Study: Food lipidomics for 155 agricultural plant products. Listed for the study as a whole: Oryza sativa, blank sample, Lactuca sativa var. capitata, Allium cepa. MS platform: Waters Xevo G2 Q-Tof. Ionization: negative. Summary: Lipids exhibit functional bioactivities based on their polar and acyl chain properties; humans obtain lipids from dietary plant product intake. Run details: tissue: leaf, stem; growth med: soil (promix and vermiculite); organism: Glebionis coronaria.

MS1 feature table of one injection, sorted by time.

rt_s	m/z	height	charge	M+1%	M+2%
723	100.927	1.7e2	-	-	-
723	130.990	1.6e2	-	-	-
723	669.445	3.9e2	-	-	-
723	134.038	3.0e2	-	-	-
723	938.583	1.4e2	-	-	-
724	100.936	6.3e2	-	-	-
724	697.473	3.8e2	-	-	-
724	691.424	3.3e2	-	-	-
724	197.809	2.0e2	-	-	-
724	106.045	1.6e2	-	-	-
724	245.942	2.2e2	-	-	-
725	937.553	1.6e2	-	-	-
725	127.051	2.3e2	-	-	-
725	672.461	3.7e2	-	-	-
726	144.880	2.3e2	-	-	-
726	669.459	5.8e2	-	-	-
726	100.932	3.8e2	-	-	-
726	121.044	1.5e2	-	-	-
726	951.509	2.0e2	-	-	-
726	245.949	1.8e2	-	-	-
726	693.455	5.9e2	-	-	-
726	673.474	2.7e2	-	-	-
726	148.049	2.2e2	-	-	-
727	694.450	2.7e2	-	-	-
727	123.054	2.1e2	-	-	-
727	219.842	1.6e2	-	-	-
727	112.999	1.8e2	-	-	-
727	182.836	1.4e2	-	-	-
727	195.811	1.9e2	-	-	-
727	134.035	2.1e2	-	-	-
728	696.461	5.2e2	-	-	-
728	697.486	5.0e2	-	-	-
728	106.042	3.4e2	-	-	-
728	146.967	2.9e2	-	-	-
728	197.807	2.6e2	-	-	-
728	142.883	3.2e2	-	-	-
728	127.046	1.4e2	-	-	-
728	320.713	3.2e2	-	-	-
728	756.455	2.1e2	-	-	-
728	139.004	1.5e2	-	-	-
729	158.979	3.2e2	-	-	-
729	127.050	1.9e2	-	-	-
729	696.478	4.3e2	-	-	-
729	123.058	1.9e2	-	-	-
729	139.009	2.6e2	-	-	-
729	793.423	1.8e2	-	-	-
730	136.053	2.3e2	-	-	-
730	691.429	1.6e2	-	-	-
730	672.466	6.0e2	-	-	-
730	124.049	2.5e2	-	-	-
730	697.485	4.3e2	-	-	-
730	694.453	4.0e2	-	-	-
731	322.717	3.2e2	-	-	-
731	485.288	1.6e2	-	-	-
731	673.474	2.5e2	-	-	-
731	691.445	2.2e2	-	-	-
731	100.930	5.1e2	-	-	-
732	123.055	2.3e2	-	-	-
732	245.948	1.4e2	-	-	-
732	137.006	1.4e2	-	-	-
733	169.877	2.2e2	-	-	-
733	146.969	1.6e2	-	-	-
733	793.396	1.6e2	-	-	-
733	186.932	1.4e2	-	-	-
734	937.540	1.6e2	-	-	-
734	320.709	4.3e2	-	-	-
734	142.881	3.6e2	-	-	-
734	144.881	3.6e2	-	-	-
734	106.040	3.4e2	-	-	-
734	158.971	3.0e2	-	-	-
735	697.483	3.1e2	-	-	-
735	139.006	1.8e2	-	-	-
735	119.946	1.6e2	-	-	-
735	182.833	1.5e2	-	-	-
735	694.464	2.6e2	-	-	-
735	673.476	1.6e2	-	-	-
736	201.958	1.6e2	-	-	-
736	734.463	1.9e2	-	-	-
736	696.467	3.1e2	-	-	-
737	669.453	4.1e2	-	-	-
737	158.975	6.2e2	-	-	-
737	182.837	1.6e2	-	-	-
737	150.067	1.4e2	-	-	-
737	780.440	2.6e2	-	-	-
737	673.469	2.1e2	-	-	-
737	729.424	1.6e2	-	-	-
738	769.426	1.7e2	-	-	-
738	224.899	1.5e2	-	-	-
738	430.632	1.4e2	-	-	-
739	672.463	4.3e2	-	-	-
739	951.509	1.6e2	-	-	-
739	693.454	6.2e2	-	-	-
739	161.890	1.6e2	-	-	-
739	697.481	3.8e2	-	-	-
739	123.055	3.5e2	-	-	-
740	753.414	1.6e2	-	-	-
740	673.480	4.0e2	-	-	-
740	158.969	1.6e2	-	-	-
740	187.943	2.2e2	-	-	-
740	691.428	1.7e2	-	-	-
740	160.890	1.5e2	-	-	-
740	158.977	5.4e2	-	-	-
740	322.707	1.7e2	-	-	-
740	780.449	1.6e2	-	-	-
741	106.042	1.6e2	-	-	-
741	669.451	4.4e2	-	-	-
741	144.883	3.1e2	-	-	-
741	691.441	3.1e2	-	-	-
741	119.950	2.7e2	-	-	-
741	130.041	3.0e2	-	-	-
741	729.411	2.2e2	-	-	-
742	696.478	5.2e2	-	-	-
742	697.472	3.8e2	-	-	-
742	167.877	1.6e2	-	-	-
742	134.037	1.8e2	-	-	-
742	120.057	1.6e2	-	-	-
742	148.050	1.6e2	-	-	-
742	757.458	1.5e2	-	-	-
742	937.521	2.0e2	-	-	-
742	137.036	2.2e2	-	-	-
743	180.844	6.2e2	-	-	-
743	146.967	2.3e2	-	-	-
743	142.883	5.2e2	-	-	-
743	127.050	2.0e2	-	-	-
743	694.456	4.1e2	-	-	-
744	158.975	4.7e2	-	-	-
744	146.963	2.6e2	-	-	-
744	729.436	1.7e2	-	-	-
744	937.534	1.8e2	-	-	-
745	201.955	2.0e2	-	-	-
745	150.070	1.7e2	-	-	-
745	136.051	2.2e2	-	-	-
745	197.808	1.8e2	-	-	-
745	134.036	1.6e2	-	-	-
745	199.807	1.5e2	-	-	-
746	769.442	1.7e2	-	-	-
746	791.404	1.5e2	-	-	-
746	729.427	1.6e2	-	-	-
746	669.452	3.9e2	-	-	-
746	320.712	3.4e2	-	-	-
746	106.043	1.6e2	-	-	-
746	124.053	1.4e2	-	-	-
747	485.289	1.4e2	-	-	-
747	691.440	2.4e2	-	-	-
747	162.893	2.3e2	-	-	-
747	112.999	2.8e2	-	-	-
747	136.049	2.8e2	-	-	-
748	142.884	2.1e2	-	-	-
748	130.040	1.5e2	-	-	-
748	110.034	1.9e2	-	-	-
748	937.528	2.7e2	-	-	-
748	197.805	2.4e2	-	-	-
748	694.460	4.2e2	-	-	-
748	155.046	1.5e2	-	-	-
749	139.004	1.8e2	-	-	-
749	107.025	1.4e2	-	-	-
749	100.934	4.3e2	-	-	-
749	150.066	3.4e2	-	-	-
749	106.039	2.8e2	-	-	-
749	137.040	1.9e2	-	-	-
749	673.475	2.9e2	-	-	-
749	195.810	2.4e2	-	-	-
749	123.054	1.5e2	-	-	-
750	123.058	2.5e2	-	-	-
750	197.807	1.8e2	-	-	-
750	221.840	1.4e2	-	-	-
750	697.480	3.0e2	-	-	-
750	692.426	2.0e2	-	-	-
750	939.521	1.6e2	-	-	-
750	324.714	1.5e2	-	-	-
750	699.485	2.8e2	-	-	-
751	320.716	2.8e2	-	-	-
751	729.427	1.9e2	-	-	-
751	696.479	4.3e2	-	-	-
751	158.974	3.7e2	-	-	-
751	150.066	2.9e2	-	-	-
752	318.728	3.8e2	-	-	-
752	144.880	3.7e2	-	-	-
752	758.458	2.3e2	-	-	-
752	124.052	1.9e2	-	-	-
752	696.456	3.6e2	-	-	-
752	698.469	4.1e2	-	-	-
752	219.845	1.4e2	-	-	-
752	187.941	3.0e2	-	-	-
753	739.446	3.2e2	-	-	-
753	673.482	2.6e2	-	-	-
754	100.937	3.2e2	-	-	-
754	694.459	4.6e2	-	-	-
754	669.450	4.5e2	-	-	-
754	791.412	1.4e2	-	-	-
754	320.712	3.3e2	-	-	-
755	795.419	1.7e2	-	-	-
755	756.438	3.1e2	-	-	-
755	130.041	1.6e2	-	-	-
756	106.039	2.1e2	-	-	-
756	148.051	1.6e2	-	-	-
756	123.055	2.0e2	-	-	-
756	286.753	1.5e2	-	-	-
756	144.883	3.2e2	-	-	-
756	142.880	2.4e2	-	-	-
756	699.485	2.3e2	-	-	-
757	100.935	2.9e2	-	-	-
757	696.468	6.1e2	1	68	-
757	158.977	3.2e2	-	-	-
757	673.473	2.9e2	-	-	-
757	106.037	1.8e2	-	-	-
757	729.426	2.9e2	-	-	-
758	141.938	2.4e2	-	-	-
758	148.052	2.3e2	-	-	-
758	793.441	2.5e2	-	-	-
758	124.053	1.8e2	-	-	-
758	136.052	1.4e2	-	-	-
758	756.426	2.6e2	-	-	-
758	134.036	2.5e2	-	-	-
759	694.448	5.4e2	-	-	-
759	813.389	2.2e2	-	-	-
759	816.412	1.5e2	-	-	-
759	157.930	2.8e2	-	-	-
759	322.715	3.6e2	-	-	-
760	669.452	6.0e2	-	-	-
760	795.430	2.2e2	-	-	-
760	815.403	1.8e2	-	-	-
760	106.042	2.0e2	-	-	-
761	100.934	5.4e2	-	-	-
761	794.429	2.5e2	-	-	-
761	697.473	5.2e2	-	-	-
761	673.473	2.3e2	-	-	-
761	739.463	1.8e2	-	-	-
761	286.758	1.4e2	-	-	-
761	139.009	1.7e2	-	-	-
762	320.714	3.3e2	-	-	-
762	758.468	1.6e2	-	-	-
762	793.430	1.7e2	-	-	-
763	144.883	4.0e2	-	-	-
763	182.838	3.9e2	-	-	-
763	146.967	2.5e2	-	-	-
763	669.443	6.2e2	-	-	-
763	694.454	4.5e2	-	-	-
763	691.429	2.2e2	-	-	-
764	158.974	3.5e2	-	-	-
764	699.507	1.4e2	-	-	-
764	159.974	1.4e2	-	-	-
764	123.059	1.6e2	-	-	-
765	792.438	2.3e2	-	-	-
765	769.429	3.1e2	-	-	-
765	780.440	1.6e2	-	-	-
765	160.840	2.5e2	-	-	-
765	791.426	1.9e2	-	-	-
765	739.462	1.7e2	-	-	-
766	106.041	2.5e2	-	-	-
766	813.406	1.7e2	-	-	-
766	322.713	5.5e2	-	-	-
766	691.446	4.5e2	-	-	-
766	761.447	2.2e2	-	-	-
766	763.444	1.8e2	-	-	-
767	195.811	1.6e2	-	-	-
767	110.042	2.8e2	-	-	-
767	137.008	2.2e2	-	-	-
767	673.486	3.1e2	-	-	-
768	221.844	1.6e2	-	-	-
768	136.051	1.6e2	-	-	-
769	320.722	2.5e2	-	-	-
769	791.405	2.3e2	-	-	-
769	769.445	2.8e2	-	-	-
770	146.966	3.9e2	-	-	-
770	324.712	2.4e2	-	-	-
770	694.450	4.8e2	-	-	-
770	322.710	2.6e2	-	-	-
770	121.042	1.6e2	-	-	-
770	698.471	2.4e2	-	-	-
770	650.379	1.7e2	-	-	-
771	691.439	1.9e2	-	-	-
771	158.976	1.9e2	-	-	-
771	142.880	2.3e2	-	-	-
771	322.715	3.9e2	-	-	-
771	219.844	1.6e2	-	-	-
772	669.447	6.7e2	-	-	-
772	160.841	2.9e2	-	-	-
772	673.469	2.0e2	-	-	-
772	106.043	1.9e2	-	-	-
772	697.481	5.7e2	-	-	-
772	691.429	3.8e2	-	-	-
772	670.464	2.5e2	-	-	-
772	187.863	1.5e2	-	-	-
772	288.753	3.2e2	-	-	-
773	672.468	5.5e2	-	-	-
773	100.933	2.9e2	-	-	-
773	123.056	1.4e2	-	-	-
773	174.953	5.1e2	-	-	-
773	158.972	3.3e2	-	-	-
774	127.051	1.4e2	-	-	-
774	144.883	3.3e2	-	-	-
774	130.966	2.4e2	-	-	-
774	146.961	1.9e2	-	-	-
775	112.998	2.1e2	-	-	-
775	210.954	2.0e2	-	-	-
775	189.010	2.0e2	-	-	-
775	121.039	1.6e2	-	-	-
776	304.919	4.5e2	-	-	-
776	694.472	1.9e2	-	-	-
776	162.839	1.5e2	-	-	-
777	182.833	1.8e2	-	-	-
777	146.966	3.7e2	-	-	-
777	124.054	2.5e2	-	-	-
777	144.881	2.4e2	-	-	-
777	136.049	2.5e2	-	-	-
778	691.438	3.0e2	-	-	-
778	318.933	1.6e2	-	-	-
778	669.453	5.0e2	-	-	-
778	672.475	3.7e2	-	-	-
778	162.836	2.6e2	-	-	-
778	324.713	2.0e2	-	-	-
779	304.915	4.4e2	-	-	-
779	107.024	1.6e2	-	-	-
780	162.840	4.0e2	-	-	-
780	697.487	2.0e2	-	-	-
780	252.993	3.2e2	-	-	-
781	146.962	3.2e2	-	-	-
781	130.963	2.3e2	-	-	-
781	669.457	2.9e2	-	-	-
782	694.454	2.4e2	-	-	-
782	123.055	3.1e2	-	-	-
782	324.713	2.6e2	-	-	-
782	130.966	4.6e2	-	-	-
782	106.039	3.0e2	-	-	-
782	219.845	2.4e2	-	-	-
783	132.866	2.5e2	-	-	-
783	219.849	1.5e2	-	-	-
783	318.931	1.7e2	-	-	-
783	170.875	1.6e2	-	-	-
783	341.042	1.4e2	-	-	-
783	136.050	1.7e2	-	-	-
784	693.447	5.2e2	-	-	-
784	304.918	2.4e2	-	-	-
784	210.949	4.9e2	-	-	-
784	182.833	1.4e2	-	-	-
784	320.716	3.2e2	-	-	-
784	221.844	1.5e2	-	-	-
784	124.050	4.0e2	-	-	-
784	322.714	3.8e2	-	-	-
784	146.965	2.5e2	-	-	-
785	180.922	6.2e2	-	-	-
785	162.839	4.0e2	-	-	-
785	189.858	1.9e2	-	-	-
785	106.038	1.9e2	-	-	-
785	134.867	2.4e2	-	-	-
786	160.844	2.9e2	-	-	-
786	142.884	1.7e2	-	-	-
786	324.718	1.6e2	-	-	-
786	150.064	1.4e2	-	-	-
787	210.896	2.2e2	-	-	-
787	180.924	4.5e2	-	-	-
788	146.963	3.1e2	-	-	-
788	136.862	2.2e2	-	-	-
788	694.436	1.7e2	-	-	-
788	322.714	3.9e2	-	-	-
788	106.041	1.7e2	-	-	-
788	182.920	4.6e2	-	-	-
788	324.712	2.2e2	-	-	-
789	206.978	2.4e2	-	-	-
789	124.053	1.5e2	-	-	-
789	276.742	1.5e2	-	-	-
789	169.875	1.4e2	-	-	-
789	219.847	2.6e2	-	-	-
790	146.958	3.4e2	-	-	-
790	256.957	1.5e2	-	-	-
790	136.866	2.3e2	-	-	-
790	341.050	2.2e2	-	-	-
790	182.924	4.8e2	-	-	-
790	673.473	1.7e2	-	-	-
790	203.947	1.6e2	-	-	-
791	144.882	2.5e2	-	-	-
791	320.723	2.6e2	-	-	-
791	322.714	2.4e2	-	-	-
791	174.959	4.9e2	-	-	-
791	182.837	2.1e2	-	-	-
792	106.040	2.7e2	-	-	-
792	182.920	5.0e2	-	-	-
792	693.466	1.9e2	-	-	-
792	672.471	1.5e2	-	-	-
792	174.952	3.3e2	-	-	-
793	136.861	1.4e2	-	-	-
793	134.865	4.5e2	-	-	-
794	142.886	3.6e2	-	-	-
794	146.961	2.0e2	-	-	-
794	189.862	1.8e2	-	-	-
794	178.979	1.7e2	-	-	-
794	320.715	2.0e2	-	-	-
794	671.454	1.9e2	-	-	-
794	232.766	2.0e2	-	-	-
795	210.950	3.4e2	-	-	-
795	219.846	2.8e2	-	-	-
795	278.738	2.3e2	-	-	-
795	160.841	3.3e2	-	-	-
795	671.473	3.0e2	-	-	-
796	205.932	2.1e2	-	-	-
796	109.038	4.9e2	-	-	-
796	228.981	2.4e2	-	-	-
796	298.999	2.2e2	-	-	-
797	162.838	2.7e2	-	-	-
